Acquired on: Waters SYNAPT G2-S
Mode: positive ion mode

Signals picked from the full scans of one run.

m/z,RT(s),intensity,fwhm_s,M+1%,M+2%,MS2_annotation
252.086,123,4.3e3,24,-,-,
318.192,128,2.7e5,29,-,-,
383.131,128,8.8e4,17,-,-,
342.191,128,1.7e4,21,-,-,
207.100,128,1.5e4,17,-,-,
361.147,128,1.4e4,17,-,-,
423.127,128,1.4e4,13,-,-,
241.106,128,1.2e4,38,-,-,
320.120,128,1.0e4,17,-,-,
109.065,128,9.3e3,17,-,-,
327.141,128,7.7e3,21,-,-,
225.074,128,7.1e3,21,-,-,
403.158,128,6.7e3,21,-,-,
209.116,128,6.6e3,21,-,-,
197.079,128,6.2e3,12,-,-,
167.108,128,5.5e3,17,-,-,
193.049,128,5.3e3,21,-,-,
179.071,128,4.8e3,34,-,-,
145.103,128,4.3e3,58,-,-,
423.089,128,4.2e3,29,-,-,
429.172,128,4.2e3,41,-,-,
197.129,132,5.6e4,13,-,-,
330.191,132,3.8e4,17,-,-,
401.142,132,1.7e4,21,-,-,
192.105,132,1.3e4,21,-,-,
379.099,132,1.1e4,17,-,-,
192.066,132,1.0e4,17,-,-,
395.095,132,8.5e3,50,23,-,
276.126,132,8.0e3,24,-,-,
393.079,132,7.1e3,29,-,-,
135.118,132,6.8e3,42,-,-,
245.093,132,6.3e3,17,-,-,
152.071,132,6.2e3,33,-,-,
181.086,132,5.8e3,24,-,-,
441.173,132,5.1e3,41,-,-,
163.076,132,4.7e3,17,-,-,
207.065,132,4.2e3,17,-,-,
223.133,132,4.2e3,25,-,-,
130.051,137,1.4e6,13,-,-,
287.101,137,1.1e6,13,-,-,C13H16N2O4 [M+Na]+
265.119,137,8.5e5,13,-,-,C13H16N2O4 [M+H]+
248.092,137,2.4e5,21,-,-,
136.076,137,1.9e5,13,-,-,
129.067,137,1.8e5,13,-,-,
247.108,137,1.4e5,17,-,-,
147.077,137,9.4e4,13,-,-,
219.113,137,4.2e4,29,-,-,
243.134,137,3.2e4,17,-,-,
340.176,137,3.2e4,26,19,-,
220.097,137,3.1e4,17,-,-,
102.056,137,2.2e4,22,-,-,
300.181,137,1.7e4,12,-,-,
174.055,137,5.4e3,46,-,-,
118.066,140,3.9e5,13,-,-,
177.055,140,8.0e4,17,10,-,
145.029,140,4.2e4,17,-,-,
357.116,140,3.2e4,17,-,-,
123.045,140,2.2e4,13,-,-,
267.122,140,1.2e4,37,-,-,
117.034,140,1.1e4,21,-,-,
226.108,140,8.5e3,34,-,-,
180.066,140,7.9e3,17,-,-,
149.060,140,7.7e3,29,-,-,
199.096,140,5.9e3,29,-,-,
309.084,140,5.2e3,12,-,-,
158.097,140,4.6e3,36,-,-,
130.066,145,8.5e4,16,10,-,
281.100,145,4.6e4,16,-,-,
342.191,145,2.1e4,21,-,-,
147.045,145,2.0e4,21,-,-,
387.163,145,1.8e4,16,-,-,
425.178,145,1.8e4,21,21,-,
326.196,145,1.6e4,21,-,-,
229.105,145,8.0e3,16,-,-,
328.119,145,6.5e3,21,-,-,
196.095,145,5.8e3,20,-,-,
323.107,145,5.4e3,24,-,-,
276.085,145,5.4e3,21,-,-,
339.105,145,4.9e3,17,-,-,
332.076,145,3.9e3,25,-,-,
302.197,149,2.7e5,17,14,-,
283.115,149,6.5e4,20,-,-,
521.184,149,4.7e4,12,-,-,
470.203,149,1.6e4,29,-,-,
350.088,149,1.4e4,20,-,-,
316.212,149,1.2e4,17,-,-,
254.101,149,8.6e3,38,-,-,
492.183,149,8.5e3,29,-,-,
309.132,149,6.6e3,25,-,-,
469.204,149,6.0e3,17,-,-,
427.194,149,5.0e3,25,-,-,
219.064,149,4.3e3,37,-,-,
353.084,149,4.2e3,29,-,-,
239.090,152,7.4e4,16,-,-,
381.117,152,3.2e4,16,21,-,
391.100,152,2.2e4,20,-,-,
367.137,152,2.0e4,16,-,-,
397.110,152,1.1e4,29,-,-,
269.137,152,9.8e3,20,-,-,
195.064,152,8.9e3,16,-,-,
311.147,152,8.5e3,37,-,-,
205.086,152,7.8e3,20,-,-,
146.061,152,7.1e3,16,-,-,
369.152,157,2.6e5,17,-,-,
225.110,157,1.2e5,17,-,-,
328.212,157,6.4e4,17,17,-,
130.051,157,4.5e4,17,-,-,
193.121,157,1.1e4,17,-,-,
149.097,157,6.5e3,25,-,-,
248.091,157,6.2e3,37,-,-,
107.086,157,6.0e3,17,-,-,
373.147,157,5.6e3,17,-,-,
249.111,157,4.2e3,49,-,-,
241.105,161,6.3e4,20,-,-,
330.228,161,3.5e4,17,19,-,
211.145,161,2.4e4,25,-,-,
344.207,161,2.1e4,25,-,-,
425.142,161,2.0e4,17,-,-,
387.126,161,1.7e4,17,-,-,
374.085,161,1.6e4,20,-,-,
199.022,161,1.4e4,17,-,-,
423.162,161,1.2e4,29,-,-,
266.103,161,7.2e3,25,-,-,
211.095,161,6.4e3,20,-,-,
355.173,161,5.7e3,32,-,-,
207.064,161,5.4e3,13,-,-,
119.086,161,5.2e3,34,-,-,
365.121,161,4.3e3,32,-,-,
235.170,166,8.7e4,12,15,-,C15H23O2+
451.193,166,3.9e4,17,19,-,
177.128,166,2.7e4,12,-,-,
237.074,166,2.6e4,12,-,-,
294.170,166,2.5e4,22,-,-,
429.211,166,1.4e4,22,-,-,
217.159,166,9.1e3,17,-,-,
105.034,166,7.3e3,24,-,-,
232.986,169,6.1e4,12,-,-,
421.147,169,5.9e3,33,-,-,
305.111,174,3.6e4,12,-,-,
137.060,174,1.3e4,15,-,-,
221.079,174,6.4e3,15,-,-,
427.194,174,6.1e3,20,-,-,
175.149,174,4.4e3,20,-,-,
279.132,178,2.0e5,12,11,2,C12H20N2NaO4+
257.150,178,1.1e5,12,-,-,C12H21N2O4+
399.126,178,7.8e4,17,16,-,
316.212,178,6.5e4,17,-,-,
403.157,178,4.8e4,20,-,-,
223.095,178,3.1e4,17,-,-,
265.105,178,2.6e4,20,19,-,
240.124,178,1.4e4,20,-,-,
471.219,178,1.1e4,17,-,-,
227.126,178,7.3e3,17,-,-,
129.067,178,5.5e3,20,-,-,
207.065,178,5.2e3,25,-,-,
133.102,178,4.4e3,49,-,-,
239.089,181,4.5e4,17,-,-,
451.193,181,2.3e4,15,-,-,
217.159,181,1.4e4,15,-,-,
235.170,181,1.4e4,15,-,-,
469.168,181,1.2e4,20,-,-,
207.101,181,1.1e4,37,-,-,
467.153,181,6.9e3,15,-,-,
311.147,181,6.9e3,29,-,-,
291.131,186,1.5e4,20,-,-,
425.141,186,1.3e4,17,-,-,
225.111,186,8.7e3,20,-,-,
209.116,186,6.9e3,29,-,-,
286.109,186,6.4e3,17,-,-,
269.150,186,5.0e3,20,-,-,
399.166,186,4.2e3,25,-,-,
304.212,189,5.2e5,20,-,-,
272.186,189,8.5e4,17,15,-,
191.071,189,6.0e4,20,-,-,C11H11O3+
267.121,189,2.5e4,21,16,-,
365.121,189,1.1e4,25,-,-,
427.157,189,7.2e3,29,-,-,
163.076,189,5.9e3,17,-,-,
347.226,189,4.0e3,28,-,-,
284.186,194,8.8e4,17,15,-,
463.157,194,9.3e3,29,-,-,
327.105,194,7.2e3,25,-,-,
449.178,194,6.6e3,24,-,-,
483.146,198,2.1e4,20,21,-,
454.208,198,1.0e4,20,-,-,
253.105,198,6.4e3,17,-,-,
453.208,198,6.3e3,44,-,-,
345.152,203,4.6e4,20,15,-,
346.222,203,2.2e4,24,-,-,
332.244,206,3.9e4,15,-,-,
396.169,206,1.0e4,24,-,-,
203.071,206,6.4e3,25,-,-,
316.212,206,6.1e3,20,-,-,
455.225,206,6.0e3,32,-,-,
239.127,206,5.5e3,28,-,-,
253.181,206,4.4e3,20,-,-,
469.178,206,4.3e3,25,-,-,
135.045,206,4.0e3,28,-,-,
209.079,206,3.9e3,20,-,-,
221.079,210,6.4e4,12,-,-,
181.087,210,3.1e4,17,-,-,C10H13O3+
135.081,210,1.7e4,12,-,-,
462.233,210,1.6e4,15,25,-,
237.044,210,1.3e4,15,-,-,
330.137,210,1.1e4,20,-,-,
411.199,210,7.1e3,15,-,-,
163.076,210,6.8e3,20,-,-,
304.158,210,4.0e3,37,-,-,
302.196,214,4.1e4,13,16,-,
385.146,214,2.7e4,20,18,-,
225.110,214,2.4e4,17,-,-,
358.223,214,1.5e4,20,-,-,
328.212,214,1.5e4,20,25,-,
199.022,214,8.5e3,17,-,-,
425.142,214,7.6e3,20,-,-,
367.136,214,7.2e3,32,-,-,
115.055,214,6.8e3,17,-,-,
365.120,214,6.0e3,20,-,-,
151.076,214,5.2e3,17,-,-,
250.112,214,4.8e3,25,-,-,
267.121,218,1.4e4,21,-,-,
326.197,218,7.9e3,17,-,-,
231.137,218,7.7e3,17,-,-,
191.144,218,5.2e3,21,-,-,
471.219,218,4.7e3,21,22,-,
469.203,218,4.6e3,17,-,-,
383.131,223,9.4e4,13,16,-,
483.147,223,6.5e4,17,21,4,
207.101,223,1.6e4,17,11,-,
387.162,223,1.3e4,17,19,-,
130.066,223,1.0e4,37,-,-,
307.115,223,9.9e3,17,-,-,
497.126,223,9.6e3,25,-,-,
249.111,223,5.8e3,28,-,-,
165.055,223,5.7e3,13,-,-,
211.131,223,4.8e3,17,-,-,
499.115,223,3.9e3,17,-,-,
481.131,226,2.2e4,12,21,-,
233.117,226,1.7e4,17,-,-,
137.060,226,8.3e3,17,-,-,
251.126,226,6.6e3,25,16,-,
305.100,226,5.0e3,28,-,-,
223.097,226,4.7e3,17,-,-,
215.107,226,4.2e3,25,-,-,
189.092,226,3.9e3,17,-,-,
131.050,231,2.5e4,17,-,-,
103.055,231,1.5e4,20,-,-,
425.143,231,9.3e3,17,-,-,
269.136,231,6.3e3,20,-,-,
263.090,231,4.6e3,15,-,-,
199.181,231,4.5e3,24,-,-,
273.076,234,6.8e4,15,-,-,C15H13O5+
471.089,234,2.4e4,15,-,-,
217.032,234,5.8e3,28,-,-,
423.126,234,4.7e3,28,22,-,
407.132,234,4.6e3,20,27,-,
153.019,234,4.6e3,15,-,-,
358.222,238,4.5e3,15,-,-,
471.183,243,1.7e4,17,-,-,
454.207,243,8.8e3,24,-,-,
399.163,243,4.0e3,17,-,-,
509.162,246,9.2e4,17,-,-,
197.081,246,4.1e4,20,-,-,C10H13O4+
333.130,246,1.3e4,25,-,-,
265.105,246,1.3e4,28,13,-,
409.147,251,1.1e4,17,20,-,
227.060,251,7.2e3,12,-,-,
211.095,251,6.6e3,12,-,-,
409.183,251,4.0e3,13,-,-,
391.134,255,1.6e4,12,-,-,
413.141,255,4.6e3,29,24,-,
473.199,255,4.6e3,17,-,-,
431.124,255,3.9e3,29,-,-,
293.147,259,1.5e6,12,12,1,
271.166,259,5.7e5,12,12,-,
130.051,259,1.0e5,12,-,-,
731.278,259,9.6e4,20,31,-,
254.139,259,6.9e4,12,-,-,
311.149,259,6.5e4,12,17,-,C16H23O6+
129.067,259,5.3e4,12,-,-,
147.077,259,5.2e4,15,-,-,
125.097,259,5.2e4,15,-,-,
130.066,259,3.5e4,15,-,-,
253.155,259,1.5e4,20,-,-,
226.144,259,4.6e3,12,-,-,
401.086,259,4.5e3,45,-,-,
249.149,259,4.2e3,20,-,-,
429.173,263,1.2e5,17,18,3,
286.201,263,2.6e4,12,14,-,
330.228,263,2.3e4,17,-,-,
509.162,263,2.2e4,15,-,-,
315.129,263,1.3e4,15,-,-,
267.121,263,1.1e4,25,15,-,
355.173,263,7.8e3,25,-,-,
469.204,263,6.5e3,32,-,-,
253.142,263,6.5e3,29,-,-,
280.087,263,6.3e3,15,-,-,
149.133,263,5.6e3,20,-,-,
370.083,263,4.6e3,15,-,-,
223.074,263,4.6e3,17,-,-,
407.131,266,5.8e3,20,-,-,
369.152,271,1.5e6,13,15,2,C16H26NaO8+
715.313,271,9.2e4,20,32,-,
746.243,271,6.8e4,33,39,-,
193.062,271,3.1e4,13,-,-,
385.122,271,3.0e4,29,10,-,
193.121,271,2.9e4,13,11,-,
269.136,271,2.7e4,25,-,-,
135.117,271,2.7e4,13,10,-,
265.143,271,2.2e4,17,-,-,
391.133,271,2.1e4,13,16,-,
153.128,271,1.9e4,17,-,-,
328.212,271,1.8e4,12,17,-,
107.086,271,1.7e4,17,10,-,
275.128,271,1.7e4,29,-,-,
749.251,271,1.5e4,20,-,-,
247.133,271,1.3e4,13,-,-,
400.081,271,1.3e4,17,-,-,
737.295,271,1.2e4,33,34,-,
184.057,271,1.2e4,13,-,-,
283.154,271,1.2e4,17,14,-,
366.143,271,1.0e4,33,-,-,
329.160,271,8.4e3,33,-,-,
272.073,271,7.6e3,29,-,-,
278.127,271,6.8e3,33,-,-,
231.138,271,6.1e3,29,-,-,
310.086,271,6.0e3,40,-,-,
431.123,271,5.9e3,13,19,-,
147.118,271,5.8e3,17,-,-,
576.113,271,5.4e3,33,-,-,
356.243,271,5.3e3,17,-,-,
281.078,271,5.2e3,15,-,-,
759.276,271,4.8e3,33,-,-,
403.089,271,4.8e3,45,-,-,
257.117,271,4.7e3,29,-,-,
229.122,271,4.7e3,25,-,-,
105.071,271,4.6e3,17,-,-,
219.138,271,3.9e3,17,-,-,
330.228,280,8.7e4,13,-,-,
285.185,280,1.2e4,21,-,-,
291.121,280,5.6e3,17,-,-,
411.162,283,3.0e4,13,19,-,
235.132,283,8.5e3,17,-,-,
249.074,288,1.2e4,12,-,-,
457.203,288,5.7e3,15,-,-,
452.191,291,1.0e4,20,-,-,
121.066,291,4.0e3,17,-,-,
286.202,295,3.0e6,12,14,-,
303.087,295,3.4e5,15,14,-,
501.100,295,1.2e5,20,22,4,
227.128,295,9.7e4,12,-,-,
325.069,295,2.7e4,15,19,-,
532.030,295,1.3e4,12,26,-,
177.055,295,1.1e4,23,-,-,
153.019,295,9.5e3,23,-,-,
517.068,295,8.9e3,23,-,-,
461.107,295,7.1e3,23,-,-,
479.119,295,6.2e3,15,-,-,
199.022,295,5.3e3,15,-,-,
523.082,295,5.1e3,23,-,-,
203.107,295,4.0e3,15,-,-,
179.035,295,3.9e3,23,-,-,
267.121,300,1.4e5,13,11,-,
449.178,300,6.7e4,20,-,-,
249.110,300,1.2e4,17,-,-,
209.117,300,1.2e4,13,-,-,
308.183,300,9.2e3,17,-,-,
283.086,300,9.0e3,13,-,-,
298.050,300,5.6e3,20,-,-,
247.133,300,5.1e3,17,-,-,
451.182,300,3.9e3,25,-,-,
407.167,308,8.6e3,16,21,-,
429.173,308,5.6e3,13,-,-,
190.934,311,4.1e3,80,-,-,
407.131,311,4.0e3,16,18,-,
137.988,311,3.9e3,187,-,-,
195.912,311,3.9e3,80,12,-,
288.217,316,9.7e4,15,16,2,
229.143,316,4.2e3,20,-,-,
463.157,320,2.0e5,12,21,-,
151.076,320,4.2e4,12,-,-,
264.136,320,1.9e4,12,-,-,
247.133,320,1.7e4,15,-,-,C15H19O3+
240.065,320,1.3e4,12,-,-,
265.142,320,1.1e4,25,-,-,
255.211,320,8.9e3,23,-,-,
297.168,320,5.8e3,16,-,-,
229.123,320,4.3e3,20,-,-,
425.141,320,4.0e3,33,-,-,
223.095,323,6.7e3,15,13,-,
217.084,328,8.4e3,20,-,-,
163.076,328,4.4e3,16,-,-,
286.201,331,1.6e5,16,15,-,
227.128,331,6.6e3,25,-,-,
407.168,331,5.3e3,16,-,-,
328.212,336,2.3e4,28,15,-,
247.097,336,9.1e3,25,-,-,
295.153,336,4.2e3,17,-,-,
310.202,339,9.0e4,12,16,-,C17H28NO4+
276.160,339,1.5e4,15,-,-,
